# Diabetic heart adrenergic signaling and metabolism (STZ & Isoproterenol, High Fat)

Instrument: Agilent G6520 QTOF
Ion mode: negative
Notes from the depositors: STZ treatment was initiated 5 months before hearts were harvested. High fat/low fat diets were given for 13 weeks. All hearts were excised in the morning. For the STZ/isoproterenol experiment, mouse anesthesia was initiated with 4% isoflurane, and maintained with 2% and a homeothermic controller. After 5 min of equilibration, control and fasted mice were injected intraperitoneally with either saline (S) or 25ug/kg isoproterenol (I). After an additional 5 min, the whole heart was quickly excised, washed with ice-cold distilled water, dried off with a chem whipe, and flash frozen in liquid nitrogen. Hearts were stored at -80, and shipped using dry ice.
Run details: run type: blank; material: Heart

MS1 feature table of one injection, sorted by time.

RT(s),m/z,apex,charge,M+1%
658,419.888,2.3e3,-,-
658,459.879,2.1e3,-,-
658,573.852,1.8e3,-,-
658,565.837,1.5e3,-,-
658,492.968,1.5e3,-,-
659,361.931,4.0e3,-,-
659,295.961,3.6e3,-,-
659,247.964,3.0e3,-,-
659,118.962,2.5e3,-,-
659,525.848,2.1e3,-,-
659,314.009,2.0e3,-,-
659,507.881,1.5e3,-,-
659,224.922,1.5e3,-,-
659,719.796,1.4e3,-,-
660,222.924,4.2e3,-,-
660,450.959,2.5e3,-,-
660,785.774,2.0e3,-,-
660,133.043,1.8e3,-,-
660,679.814,1.7e3,-,-
660,891.736,1.7e3,-,-
660,337.970,1.6e3,-,-
660,271.999,1.4e3,-,-
661,368.960,5.1e3,-,-
661,410.970,4.3e3,1,14
661,304.923,3.1e3,-,-
661,410.880,2.4e3,-,-
661,474.921,2.2e3,-,-
661,450.871,1.8e3,-,-
661,516.928,1.7e3,-,-
661,330.884,1.4e3,-,-
662,328.886,4.0e3,-,-
662,434.929,3.8e3,-,-
662,540.805,2.5e3,-,-
662,111.005,2.2e3,-,-
662,646.766,1.5e3,-,-
663,345.000,3.6e3,-,-
663,518.765,2.9e3,-,-
663,329.970,1.5e3,-,-
664,306.841,3.3e3,-,-
664,460.806,3.3e3,-,-
664,556.761,3.0e3,-,-
664,500.800,2.5e3,-,-
664,1154.531,1.8e3,-,-
664,207.058,1.6e3,-,-
664,426.840,1.4e3,-,-
665,180.999,6.0e3,-,-
665,450.797,4.5e3,-,-
665,262.918,4.0e3,-,-
665,288.876,3.9e3,-,-
665,816.683,3.6e3,-,-
665,458.884,3.5e3,-,-
665,758.726,3.5e3,-,-
665,776.693,3.0e3,-,-
665,344.916,2.3e3,-,-
665,474.834,2.0e3,-,-
665,874.632,1.6e3,-,-
665,980.601,1.5e3,-,-
666,516.768,4.5e3,-,-
666,434.846,4.1e3,-,-
666,930.657,4.0e3,1,21
666,1046.573,3.0e3,-,-
666,834.651,2.6e3,-,-
666,256.949,2.5e3,-,-
666,1028.606,2.0e3,-,-
666,262.998,2.0e3,-,-
666,836.647,1.8e3,-,-
666,588.811,1.6e3,-,-
666,922.645,1.5e3,-,-
667,652.765,3.6e3,-,-
667,482.852,2.9e3,-,-
667,622.731,2.8e3,-,-
667,1048.570,2.3e3,-,-
667,566.766,2.2e3,-,-
667,882.656,2.1e3,-,-
667,558.756,2.1e3,-,-
668,392.916,4.5e3,-,-
668,416.880,3.7e3,-,-
668,670.733,3.0e3,1,24
668,864.683,2.6e3,-,-
668,173.016,2.0e3,-,-
668,606.760,1.9e3,-,-
668,492.803,1.6e3,-,-
668,778.683,1.6e3,-,-
668,680.690,1.4e3,-,-
668,1134.566,1.4e3,-,-
669,376.891,5.5e3,-,-
669,718.735,5.3e3,1,19
669,710.724,4.6e3,-,-
669,604.763,4.3e3,-,-
669,255.221,2.5e3,-,-
669,730.686,2.1e3,-,-
669,364.799,1.5e3,-,-
669,347.872,1.5e3,-,-
669,768.683,1.5e3,-,-
669,350.858,1.5e3,-,-
670,410.806,5.4e3,-,-
670,248.883,5.4e3,-,-
670,164.969,3.8e3,-,-
670,368.877,3.4e3,-,-
670,198.955,2.9e3,-,-
670,662.723,2.6e3,-,-
670,1152.536,2.4e3,-,-
670,474.917,2.0e3,-,-
670,818.672,1.8e3,-,-
670,510.755,1.4e3,-,-
670,268.912,4.1e3,-,-
671,344.837,4.2e3,-,-
671,99.000,1.8e3,-,-
671,664.717,1.7e3,-,-
672,176.974,5.0e3,-,-
672,354.845,4.6e3,-,-
672,452.795,3.0e3,-,-
673,819.568,2.9e3,-,-
673,346.833,2.8e3,-,-
674,412.803,3.6e3,-,-
674,712.721,1.7e3,-,-
675,162.951,5.8e3,-,-
675,180.918,5.8e3,-,-
675,498.802,5.7e3,-,-
675,450.801,3.9e3,-,-
675,394.836,3.5e3,-,-
676,240.871,2.1e3,-,-
678,304.844,5.0e3,-,-
679,203.026,2.2e3,-,-
679,870.565,1.6e3,-,-
681,238.874,3.1e3,-,-
681,182.914,2.4e3,-,-
682,818.565,5.2e3,-,-
682,105.013,4.9e3,-,-
682,868.578,3.8e3,1,59
684,156.948,1.7e3,-,-
684,402.801,1.4e3,-,-
685,131.075,3.7e3,-,-
685,840.671,2.0e3,-,-
686,262.921,2.7e3,-,-
687,195.076,3.0e3,-,-
687,562.779,2.2e3,-,-
687,172.948,1.6e3,-,-
688,620.739,1.5e3,-,-
688,946.633,1.4e3,-,-
689,258.838,1.5e3,-,-
689,826.426,1.5e3,1,72
690,231.052,2.2e3,-,-
690,726.696,1.8e3,-,-
691,628.751,2.7e3,-,-
691,450.807,2.6e3,-,-
691,734.711,1.8e3,-,-
691,231.050,1.5e3,-,-
692,178.049,1.7e3,-,-
693,452.801,1.4e3,-,-
694,522.787,2.6e3,-,-
695,456.817,2.9e3,-,-
696,744.665,1.5e3,-,-
697,580.747,2.2e3,-,-
697,152.020,1.6e3,-,-
698,474.787,3.3e3,-,-
698,856.643,1.4e3,-,-
699,514.777,2.4e3,-,-
699,532.744,2.1e3,-,-
699,360.811,2.0e3,-,-
700,370.819,2.1e3,-,-
700,578.750,1.5e3,-,-
701,350.855,4.7e3,-,-
701,408.818,3.6e3,-,-
702,416.826,5.8e3,-,-
703,466.778,1.9e3,-,-
703,428.777,1.5e3,-,-
704,302.857,4.3e3,-,-
704,530.749,1.9e3,-,-
705,344.936,1.6e3,-,-
706,368.823,5.3e3,-,-
706,368.894,1.7e3,-,-
706,312.864,1.4e3,-,-
707,426.783,3.0e3,-,-
708,484.743,1.6e3,-,-
709,360.821,2.2e3,-,-
709,644.720,1.6e3,-,-
709,278.892,1.4e3,-,-
710,596.720,1.7e3,-,-
711,286.895,4.9e3,-,-
711,362.811,1.4e3,-,-
712,466.785,1.7e3,-,-
713,845.579,3.2e3,-,-
713,172.944,2.0e3,-,-
713,322.816,1.7e3,-,-
714,149.037,3.2e3,-,-
714,179.046,3.2e3,-,-
714,472.789,2.1e3,-,-
714,444.750,1.7e3,-,-
714,612.692,1.5e3,-,-
715,264.857,3.0e3,-,-
715,424.792,3.0e3,-,-
715,490.758,2.5e3,-,-
715,538.758,1.9e3,-,-
715,283.251,1.4e3,-,-
716,448.781,2.3e3,-,-
716,488.762,1.6e3,-,-
716,254.850,1.5e3,-,-
717,432.798,3.8e3,-,-
717,392.856,1.9e3,-,-
